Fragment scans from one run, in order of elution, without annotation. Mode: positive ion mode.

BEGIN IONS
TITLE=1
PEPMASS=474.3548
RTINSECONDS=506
474.355 100
362.227 45
250.107 11
308.290 10
202.115 8
162.130 7
222.748 7
128.110 7
184.037 6
237.161 6
137.061 6
284.168 6
197.085 6
420.154 6
362.095 5
198.082 5
169.066 5
316.065 5
362.271 5
363.220 5
278.156 5
161.025 4
328.293 4
248.084 4
360.313 4
471.305 4
121.099 4
369.271 4
362.786 3
472.381 3
427.325 3
471.262 3
239.861 3
373.333 3
439.290 3
370.111 2
END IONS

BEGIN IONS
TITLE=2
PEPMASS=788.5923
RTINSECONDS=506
184.072 100
210.111 27
228.123 16
394.296 11
393.299 5
182.118 5
414.270 5
164.105 5
136.115 4
185.079 4
138.090 3
413.271 3
395.306 3
338.342 3
233.191 3
786.633 2
186.078 2
END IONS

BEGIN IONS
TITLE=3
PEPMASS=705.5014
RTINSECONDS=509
579.359 100
364.356 98
453.218 76
705.496 52
352.361 49
184.076 40
327.075 31
365.359 31
454.219 29
580.367 29
353.357 21
366.365 21
703.528 16
328.071 10
397.109 10
312.325 10
163.045 9
170.152 9
157.151 8
217.103 8
277.232 8
453.170 8
229.990 8
364.224 8
393.298 7
339.349 7
230.126 7
302.255 7
517.336 7
307.221 7
175.143 7
328.101 7
127.036 7
135.113 7
245.137 7
298.091 7
END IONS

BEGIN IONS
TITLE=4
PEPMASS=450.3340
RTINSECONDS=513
450.335 100
368.257 24
369.254 9
191.146 3
352.228 2
434.297 2
207.117 1
379.330 1
396.128 1
97.099 1
173.095 1
173.137 1
218.143 1
208.111 1
394.265 1
132.102 1
418.043 1
187.117 1
219.166 1
244.163 1
447.120 1
129.064 1
340.065 1
369.378 1
258.919 1
319.181 1
227.104 1
366.227 1
231.108 1
165.160 1
109.056 1
229.087 1
212.999 1
340.360 1
243.176 1
183.098 1
END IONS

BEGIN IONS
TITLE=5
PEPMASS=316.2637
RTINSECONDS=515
316.261 100
234.182 89
235.187 13
178.122 10
218.156 10
162.086 5
261.200 3
234.129 3
234.229 3
300.232 3
218.242 2
236.203 2
END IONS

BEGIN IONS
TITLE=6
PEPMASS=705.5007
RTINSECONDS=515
705.493 100
579.355 80
453.215 77
184.076 63
327.080 44
580.367 41
454.226 17
455.224 15
352.337 14
328.081 11
427.105 11
199.968 10
173.129 10
253.092 9
333.147 9
328.064 9
393.238 8
149.130 8
294.276 8
460.529 8
229.168 7
503.313 7
703.481 7
487.347 7
611.485 7
256.142 7
225.036 7
703.546 7
563.499 7
231.148 7
313.071 7
97.097 6
181.117 6
282.060 6
518.393 6
581.362 6
END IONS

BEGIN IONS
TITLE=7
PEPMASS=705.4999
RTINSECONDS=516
579.359 100
327.075 62
453.215 61
184.072 60
580.364 55
454.220 24
328.084 11
377.189 11
563.501 11
581.370 9
295.061 8
109.101 7
237.181 7
703.532 7
352.353 7
251.042 7
97.065 7
136.062 7
131.054 6
124.999 6
520.420 6
155.108 6
217.084 6
308.279 6
579.299 6
324.240 6
596.363 6
382.150 5
672.448 5
155.016 5
393.059 5
571.462 5
124.093 5
288.072 5
506.320 5
702.456 5
END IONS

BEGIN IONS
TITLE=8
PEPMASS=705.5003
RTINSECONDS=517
579.362 100
453.220 71
327.075 70
580.363 46
184.076 44
454.219 31
251.054 24
564.501 23
328.084 20
251.129 18
503.323 16
277.225 14
148.133 14
327.129 13
467.371 13
420.383 12
411.331 12
210.157 11
125.150 11
513.420 11
232.077 11
426.968 11
145.088 11
252.050 11
144.117 11
264.140 11
296.992 10
381.301 10
383.344 10
581.371 10
143.056 10
545.525 10
239.242 10
288.185 10
563.507 10
297.232 9
END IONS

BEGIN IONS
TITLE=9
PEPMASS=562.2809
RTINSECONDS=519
247.205 100
562.278 19
248.208 17
356.111 9
233.151 6
189.126 6
395.289 6
506.219 4
191.142 4
396.299 2
339.234 2
END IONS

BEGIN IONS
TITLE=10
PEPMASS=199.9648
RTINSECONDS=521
166.986 100
165.978 56
167.988 14
199.963 14
123.015 13
108.006 11
133.966 6
166.909 5
139.962 4
137.964 4
138.967 4
161.099 4
168.998 4
97.933 3
184.087 3
168.978 3
167.033 3
END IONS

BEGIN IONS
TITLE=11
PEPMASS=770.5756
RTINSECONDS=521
290.249 100
184.072 80
590.518 49
727.489 43
308.260 42
278.246 39
291.252 36
273.216 31
309.261 30
300.290 29
573.507 29
392.349 29
752.572 28
572.510 27
376.326 23
728.492 23
195.003 20
181.158 19
591.521 17
560.504 16
574.517 16
105.067 15
292.250 13
282.278 11
301.292 11
580.362 11
261.220 9
262.226 9
243.209 8
377.324 8
768.433 7
592.508 7
342.306 7
413.281 7
729.510 7
237.196 7
END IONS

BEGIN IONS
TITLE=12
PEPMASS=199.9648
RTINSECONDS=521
166.982 100
165.975 43
167.983 17
199.965 12
168.978 9
130.040 7
122.003 7
109.013 4
156.893 4
123.004 4
130.935 4
123.078 4
183.989 3
107.981 3
167.888 3
96.931 3
130.091 3
139.966 3
169.146 3
END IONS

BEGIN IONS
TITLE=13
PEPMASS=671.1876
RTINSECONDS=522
504.203 100
505.209 36
448.138 14
506.211 13
342.019 11
356.109 10
191.139 10
573.493 9
341.018 8
361.023 8
175.116 6
295.205 6
330.100 6
610.482 5
611.486 5
575.517 5
331.085 5
337.225 5
343.117 5
354.092 4
223.087 4
426.355 4
504.307 4
117.067 4
299.085 4
637.016 4
335.258 4
215.146 4
283.038 4
289.153 4
300.288 4
456.304 4
574.488 4
221.072 4
269.992 4
109.099 4
END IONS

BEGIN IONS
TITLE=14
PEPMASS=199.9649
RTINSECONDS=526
166.982 100
165.976 43
167.987 12
123.009 7
108.001 7
199.966 7
122.002 5
166.950 5
123.995 3
168.984 3
131.043 3
129.087 2
130.008 2
133.001 2
103.044 2
138.955 2
135.029 2
END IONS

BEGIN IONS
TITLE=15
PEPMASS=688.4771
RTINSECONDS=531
688.468 100
628.436 21
628.470 12
686.452 10
308.144 8
516.294 8
576.346 8
251.091 7
630.460 6
288.101 6
228.078 6
290.135 5
320.221 5
109.098 5
262.152 5
573.467 5
247.153 5
306.324 5
210.082 4
200.086 4
111.073 4
223.100 4
290.120 4
548.528 4
165.088 4
561.360 4
234.137 4
629.448 4
590.475 4
590.530 4
262.176 4
587.641 4
119.047 4
239.068 4
246.146 4
630.427 4
END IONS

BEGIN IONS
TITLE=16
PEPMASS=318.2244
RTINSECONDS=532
318.226 100
149.031 7
162.035 7
136.020 4
117.052 3
178.062 2
117.037 2
168.077 2
233.106 2
271.129 2
316.229 1
234.177 1
159.052 1
163.052 1
260.313 1
END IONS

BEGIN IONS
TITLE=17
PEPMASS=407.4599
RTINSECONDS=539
167.993 100
145.100 11
153.036 10
138.047 10
135.115 10
168.996 10
127.073 10
97.099 9
157.098 9
284.293 9
304.786 9
166.988 9
201.133 9
133.096 8
174.093 8
171.112 8
201.077 8
136.017 8
149.061 8
137.039 8
218.047 7
389.326 7
163.116 7
235.241 7
175.144 7
388.216 7
361.315 6
107.093 6
162.132 5
321.219 5
366.385 5
405.312 5
405.394 5
END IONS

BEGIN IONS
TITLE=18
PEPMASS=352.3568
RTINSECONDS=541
352.355 100
167.991 22
169.980 7
298.311 4
350.196 3
270.279 3
168.136 2
284.249 2
124.116 2
128.144 1
185.082 1
135.015 1
242.247 1
156.161 1
273.085 1
184.070 1
284.296 1
298.268 1
130.155 1
168.032 1
344.173 1
216.108 1
138.088 1
246.152 1
322.288 1
168.179 1
350.277 1
219.075 1
296.213 1
172.846 1
END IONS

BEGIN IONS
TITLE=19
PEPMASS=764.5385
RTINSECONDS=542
705.503 100
453.218 48
706.500 47
579.363 46
184.075 23
580.360 18
575.509 13
719.521 13
720.513 10
217.100 10
762.623 9
581.376 9
707.527 8
327.078 6
161.131 6
705.772 6
305.137 6
454.209 6
277.156 6
389.276 5
183.141 5
265.104 5
324.188 5
435.293 5
236.155 5
549.320 5
705.424 5
577.500 5
204.147 5
761.603 5
579.421 5
760.609 5
499.386 5
591.488 5
593.379 5
311.266 5
END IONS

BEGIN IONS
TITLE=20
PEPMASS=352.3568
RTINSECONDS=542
167.993 100
352.353 78
130.160 24
168.995 23
169.986 17
270.285 13
110.017 10
124.020 8
144.138 8
223.906 7
200.199 7
251.089 7
167.929 6
205.122 6
298.316 6
254.865 5
298.263 5
350.187 4
268.319 4
350.138 4
166.120 3
131.132 3
END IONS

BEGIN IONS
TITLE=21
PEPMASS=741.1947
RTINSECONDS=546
299.064 100
281.050 75
359.023 42
415.033 37
149.047 34
167.052 34
225.043 33
239.097 32
355.069 29
221.087 24
300.057 21
341.015 21
360.033 20
301.063 19
207.032 19
344.975 17
147.066 15
285.020 15
342.021 15
429.095 14
222.089 14
277.264 12
416.047 12
286.011 12
326.965 12
283.040 11
359.960 10
356.072 9
327.976 9
324.984 8
599.516 8
295.105 8
306.278 8
417.037 7
503.111 7
150.049 7
END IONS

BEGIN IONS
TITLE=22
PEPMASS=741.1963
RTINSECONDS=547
359.030 100
281.052 99
299.058 79
239.092 53
147.064 50
415.036 44
167.058 41
306.271 40
149.044 39
240.099 37
225.049 36
262.243 36
355.060 34
326.968 33
738.636 29
283.047 27
360.030 27
257.120 25
276.269 25
265.147 24
357.066 23
469.319 23
195.007 23
147.095 23
175.046 21
356.063 20
342.020 19
228.179 19
285.012 19
557.485 19
261.225 18
507.220 18
249.082 17
300.056 17
656.605 17
697.461 17
END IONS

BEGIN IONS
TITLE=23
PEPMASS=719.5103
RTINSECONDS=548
719.509 100
593.373 69
327.073 54
453.218 52
583.298 23
267.083 20
579.344 18
661.346 17
454.232 15
662.358 13
575.505 13
467.232 13
149.127 13
594.379 13
717.468 12
467.207 11
311.270 11
251.047 11
468.235 11
535.209 11
576.500 11
328.089 10
138.046 10
580.357 10
417.241 9
350.142 9
235.236 8
431.118 8
538.511 8
469.229 8
599.508 8
284.300 8
674.631 8
105.070 8
239.237 8
458.172 7
END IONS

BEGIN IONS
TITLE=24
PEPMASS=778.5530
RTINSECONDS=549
719.523 100
720.520 46
593.380 36
579.368 27
184.074 23
327.081 22
594.386 20
594.352 17
467.226 16
453.215 16
721.523 15
604.544 13
377.186 13
355.066 12
174.126 10
595.391 10
95.084 9
217.115 9
410.301 9
367.374 9
360.036 9
168.001 9
466.336 8
328.082 8
580.361 8
172.970 8
348.157 8
359.035 8
137.058 8
133.082 7
468.243 7
281.080 7
185.083 7
218.114 7
449.287 7
277.894 7
END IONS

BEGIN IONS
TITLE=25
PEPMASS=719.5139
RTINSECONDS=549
719.523 100
593.385 78
467.238 54
661.351 44
453.213 41
327.084 40
575.507 35
579.362 34
583.299 33
662.339 33
328.072 27
133.101 27
594.367 25
557.281 23
717.515 21
536.196 20
251.048 17
580.362 17
239.241 16
120.969 16
163.114 15
282.275 15
283.278 14
463.416 14
350.157 13
439.228 13
717.478 13
207.175 13
457.160 13
173.023 12
221.078 12
454.228 12
176.103 12
178.162 12
455.234 12
461.288 12
END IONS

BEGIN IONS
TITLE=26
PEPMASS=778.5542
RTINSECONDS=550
719.515 100
720.524 38
593.378 27
579.352 24
184.073 23
467.234 14
721.528 10
327.074 10
453.217 10
741.509 8
468.244 8
775.594 7
339.281 7
594.319 7
580.376 6
494.395 6
607.445 6
493.388 6
185.079 6
453.178 6
157.102 5
323.167 5
281.057 5
152.141 5
594.373 5
554.455 5
561.387 5
776.511 5
594.405 5
604.547 5
722.528 5
477.305 5
360.985 4
490.766 4
580.297 4
730.520 4
END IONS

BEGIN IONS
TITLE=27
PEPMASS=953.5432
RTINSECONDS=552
563.227 100
619.286 51
675.362 43
163.112 27
731.420 21
732.418 18
564.240 18
676.373 16
149.062 15
415.189 15
184.072 14
471.232 12
127.078 10
620.284 9
767.337 9
711.278 8
457.184 8
789.524 7
768.361 7
472.219 7
295.081 7
565.214 7
949.631 7
154.126 6
161.137 6
147.134 6
123.119 6
124.079 6
137.135 6
159.079 6
410.122 6
569.333 6
458.190 5
553.384 5
833.384 5
364.353 5
END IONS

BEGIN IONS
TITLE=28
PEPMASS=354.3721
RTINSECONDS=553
114.093 100
199.976 79
298.316 79
270.296 78
95.081 74
169.988 71
284.319 67
197.134 59
271.132 59
282.025 58
256.268 56
270.269 52
352.342 50
229.195 49
241.192 41
242.120 25
END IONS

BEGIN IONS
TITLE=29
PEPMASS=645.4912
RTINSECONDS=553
177.092 100
364.360 78
337.238 32
265.177 25
365.361 18
193.115 13
378.234 13
178.092 11
309.194 9
309.216 9
286.146 7
406.241 7
366.371 7
287.155 6
643.493 6
226.127 6
267.188 5
194.980 5
380.157 5
477.251 5
425.341 5
469.354 5
209.159 5
425.309 5
265.254 4
360.195 4
470.347 4
151.110 4
322.168 4
360.230 4
173.137 4
191.187 4
95.065 4
139.149 4
227.176 4
266.257 4
END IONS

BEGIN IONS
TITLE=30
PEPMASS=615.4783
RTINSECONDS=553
177.089 100
193.117 44
241.072 26
337.231 20
151.076 15
195.065 15
178.085 11
223.055 11
169.049 10
469.346 9
197.077 9
309.208 9
207.148 6
194.117 5
191.110 5
613.513 5
167.069 5
265.165 5
470.336 4
297.137 4
221.044 4
196.071 4
223.135 4
169.091 4
179.115 4
613.567 4
141.024 3
287.949 3
127.037 3
279.126 3
223.154 3
178.150 3
179.079 3
195.026 3
222.104 3
242.065 3
END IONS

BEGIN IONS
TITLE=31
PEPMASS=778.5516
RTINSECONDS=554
719.508 100
720.522 85
593.372 50
453.221 38
579.354 36
721.533 19
327.073 19
184.073 18
580.362 17
467.233 15
594.370 12
502.398 12
323.176 9
581.369 9
775.540 9
776.551 8
741.519 8
499.123 8
341.287 8
206.012 7
435.288 7
476.293 7
722.515 7
257.130 6
145.100 6
166.103 6
391.280 6
467.278 6
151.147 6
495.262 6
401.239 6
454.228 6
595.349 6
376.073 6
377.189 6
725.536 6
END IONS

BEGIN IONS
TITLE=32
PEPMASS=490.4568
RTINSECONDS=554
284.293 100
420.420 69
365.361 21
421.416 20
364.355 20
285.291 19
252.233 19
182.193 17
109.097 13
105.068 9
265.249 9
137.134 9
100.114 7
97.099 7
111.113 7
249.009 6
125.101 6
128.109 6
156.078 6
163.144 6
223.243 6
167.988 5
168.132 5
144.080 5
420.945 5
170.157 5
408.457 5
143.090 5
123.107 5
101.114 4
135.110 4
139.100 4
231.251 4
286.309 4
456.354 4
142.117 4
END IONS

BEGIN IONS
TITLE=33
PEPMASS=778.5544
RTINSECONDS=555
719.512 100
593.378 38
720.519 37
608.264 18
453.210 16
579.359 11
594.370 9
775.516 9
609.271 8
327.076 7
184.069 7
467.222 6
741.482 5
722.547 5
580.367 5
721.512 4
455.223 4
579.300 4
413.354 4
468.237 4
776.537 4
493.378 3
565.337 3
454.219 3
610.246 3
717.490 3
335.187 3
142.118 3
205.197 3
218.080 3
137.129 3
378.185 3
595.368 3
551.403 3
612.266 3
191.147 3
END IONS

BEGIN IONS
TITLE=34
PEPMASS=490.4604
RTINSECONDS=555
284.296 100
420.424 59
182.187 19
285.300 18
364.363 12
252.227 12
421.430 10
490.457 9
95.087 7
365.362 5
111.119 5
149.136 5
166.126 5
420.345 5
97.098 4
100.079 4
105.073 4
183.188 4
190.163 4
96.095 4
133.108 3
192.169 3
136.120 3
161.127 3
338.322 3
137.128 3
164.153 3
191.139 3
302.079 3
99.078 3
112.108 3
487.500 3
137.093 2
151.145 2
119.088 2
135.034 2
END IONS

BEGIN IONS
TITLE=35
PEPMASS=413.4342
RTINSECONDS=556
368.384 100
97.100 42
200.967 22
109.103 21
125.128 20
369.389 17
158.089 17
111.112 16
98.076 15
131.083 13
95.075 13
348.365 13
111.130 12
168.980 12
231.933 12
190.159 12
369.255 11
205.114 11
178.147 10
189.136 10
394.351 10
155.103 10
411.352 10
165.987 10
166.987 9
315.268 9
369.423 9
199.969 9
215.149 9
370.292 9
240.925 8
370.387 8
202.182 7
397.234 7
312.346 7
207.211 6
END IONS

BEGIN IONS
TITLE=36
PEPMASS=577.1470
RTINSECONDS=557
410.158 100
187.113 56
243.172 39
411.165 33
354.094 27
577.145 20
188.115 16
261.132 13
244.177 12
165.977 11
159.116 10
355.104 10
173.135 9
229.159 8
412.156 8
382.165 6
383.177 6
531.364 5
173.096 5
215.174 5
105.068 4
354.187 4
230.161 4
201.158 4
233.096 4
159.077 4
202.172 4
340.081 3
167.993 3
575.470 3
575.417 3
324.293 3
209.148 3
167.976 3
298.043 3
396.178 3
END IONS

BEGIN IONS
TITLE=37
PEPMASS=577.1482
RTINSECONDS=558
410.164 100
187.110 50
243.174 48
411.165 41
577.145 30
412.151 22
188.113 17
215.191 14
575.517 12
189.119 11
201.157 10
276.263 10
355.112 9
310.315 9
574.543 8
340.087 8
244.177 8
520.292 8
354.100 8
233.226 7
340.367 7
135.081 7
413.172 7
159.083 7
160.110 7
206.007 7
206.117 7
356.088 7
573.338 7
391.088 6
298.120 6
250.107 6
149.124 6
395.405 6
160.126 6
573.503 6
END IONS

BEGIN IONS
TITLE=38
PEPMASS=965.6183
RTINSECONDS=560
965.605 100
341.311 10
471.343 8
962.621 8
173.060 7
682.335 7
420.316 7
414.159 6
255.172 6
281.183 6
342.323 6
124.090 6
211.148 6
336.260 6
739.634 6
516.288 5
538.347 5
936.280 5
184.111 5
124.073 5
551.156 5
613.497 5
423.340 5
221.138 5
370.158 5
416.036 5
689.384 5
388.203 5
394.393 5
310.310 5
408.331 5
681.347 5
735.916 5
369.401 5
121.093 5
561.406 5
END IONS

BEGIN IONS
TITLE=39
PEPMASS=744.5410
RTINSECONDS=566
744.538 100
742.515 54
741.496 44
264.271 31
308.141 17
684.533 17
575.496 16
184.069 15
290.136 15
605.550 14
572.382 12
317.217 11
685.483 11
245.124 11
147.116 10
573.420 10
262.130 9
684.491 9
96.100 8
208.201 8
189.164 8
221.043 8
131.076 7
195.007 7
313.184 7
632.419 7
163.130 7
198.130 7
306.268 7
467.304 7
288.117 7
491.350 7
251.094 7
267.214 6
219.197 6
265.073 6
END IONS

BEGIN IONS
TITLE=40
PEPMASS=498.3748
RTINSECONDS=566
207.118 100
137.042 99
129.066 49
135.026 17
105.032 17
157.078 16
208.113 14
208.135 14
495.478 13
269.253 12
105.067 10
103.056 10
241.102 10
121.071 9
102.084 9
139.032 9
496.432 8
215.183 8
207.151 8
116.063 8
206.102 7
282.132 7
257.085 7
173.125 6
207.075 6
230.129 5
161.038 5
242.110 5
496.490 5
153.003 5
496.399 5
106.037 4
179.086 4
454.787 4
109.094 4
205.795 3
END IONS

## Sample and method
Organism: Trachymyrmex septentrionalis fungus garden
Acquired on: maXis
Material: fungus garden
Method: reverse phase C18, ESI positive, maXis Q-TOF
Latitude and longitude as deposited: 33.08 N, 81.77 W
Extract: dichloromethane-methanol 2:1
Title: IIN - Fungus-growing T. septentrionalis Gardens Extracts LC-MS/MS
